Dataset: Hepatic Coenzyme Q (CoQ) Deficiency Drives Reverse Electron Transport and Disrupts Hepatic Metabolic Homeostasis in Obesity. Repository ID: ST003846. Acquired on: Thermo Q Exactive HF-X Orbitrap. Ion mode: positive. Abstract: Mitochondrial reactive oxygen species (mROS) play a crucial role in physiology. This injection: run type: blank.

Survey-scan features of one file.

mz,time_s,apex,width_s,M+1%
170.129,192,2.5e4,67,-
235.077,192,1.9e4,66,-
282.950,192,1.3e4,20,-
200.043,192,1.2e4,7,-
262.192,192,1.0e4,16,-
275.920,194,1.5e4,14,-
414.270,194,1.4e4,22,-
425.288,194,1.3e4,58,-
108.081,194,1.3e4,11,-
379.994,194,1.2e4,39,-
550.897,194,1.2e4,14,-
163.012,194,1.1e4,33,-
213.153,194,1.1e4,16,-
222.967,194,8.7e3,15,-
341.873,195,1.0e4,15,-
145.046,195,9.2e3,15,-
339.971,196,2.4e4,115,-
354.820,196,1.5e4,84,-
182.037,196,1.2e4,27,-
328.989,196,1.2e4,12,-
408.938,198,2.4e4,91,-
450.949,198,2.2e4,73,-
254.938,198,2.1e4,50,-
142.998,198,2.0e4,24,-
274.892,198,1.8e4,22,-
264.986,198,1.7e4,34,-
218.896,198,1.6e4,31,-
421.974,198,1.3e4,52,-
140.986,198,1.3e4,9,-
372.231,198,1.3e4,29,-
189.998,198,1.2e4,15,-
205.015,198,1.2e4,8,-
237.011,198,1.2e4,12,-
153.139,198,1.2e4,12,-
114.114,198,1.1e4,22,-
356.978,199,2.1e4,44,-
221.163,199,2.1e4,50,-
236.910,199,1.7e4,67,-
314.968,199,1.3e4,55,-
466.981,199,1.2e4,38,-
196.953,199,1.1e4,19,-
244.879,199,8.3e3,15,-
145.014,200,2.6e4,54,-
341.228,200,1.9e4,20,-
129.957,200,1.6e4,81,-
388.342,200,1.6e4,174,-
170.097,200,1.4e4,27,-
122.981,200,1.2e4,8,-
140.033,202,2.7e4,43,-
217.164,202,1.9e4,41,-
456.861,202,1.5e4,77,-
187.945,202,1.4e4,7,-
160.009,202,1.1e4,36,-
260.907,202,1.0e4,15,-
256.926,202,8.8e3,12,-
508.991,203,1.5e4,70,-
414.954,203,1.4e4,24,-
239.217,203,1.2e4,42,-
115.123,203,1.2e4,8,-
342.961,203,1.1e4,26,-
106.997,203,1.1e4,12,-
253.176,204,2.9e4,75,-
492.855,206,2.1e4,50,-
273.921,206,1.5e4,84,-
79.019,206,1.4e4,18,-
414.270,206,1.3e4,19,-
196.918,206,1.2e4,55,-
203.035,207,3.0e4,61,-
360.959,207,1.7e4,62,-
173.992,207,1.5e4,87,-
142.998,207,1.4e4,9,-
341.872,207,1.3e4,26,-
166.055,207,1.1e4,19,-
186.186,208,1.1e4,17,-
263.903,208,9.9e3,22,-
138.993,209,2.4e4,57,-
125.025,209,1.0e4,23,-
219.037,211,1.1e4,38,-
219.186,212,1.2e4,27,-
232.965,212,1.0e4,9,-
345.980,212,9.4e3,13,-
270.002,214,2.1e4,51,-
202.970,214,1.9e4,159,-
122.970,214,1.7e4,59,-
206.067,214,1.3e4,107,-
275.919,214,1.1e4,35,-
182.026,215,2.2e4,7,-
284.972,215,1.6e4,74,-
140.107,215,1.2e4,39,-
260.906,215,1.2e4,13,-
264.978,215,9.3e3,12,-
169.127,215,9.1e3,16,-
345.988,216,2.9e4,85,-
239.978,216,1.7e4,47,-
157.084,216,1.2e4,35,-
145.046,216,8.5e3,23,-
301.984,216,8.2e3,24,-
380.956,218,2.7e4,61,-
189.998,218,1.2e4,15,-
154.977,218,1.2e4,5,-
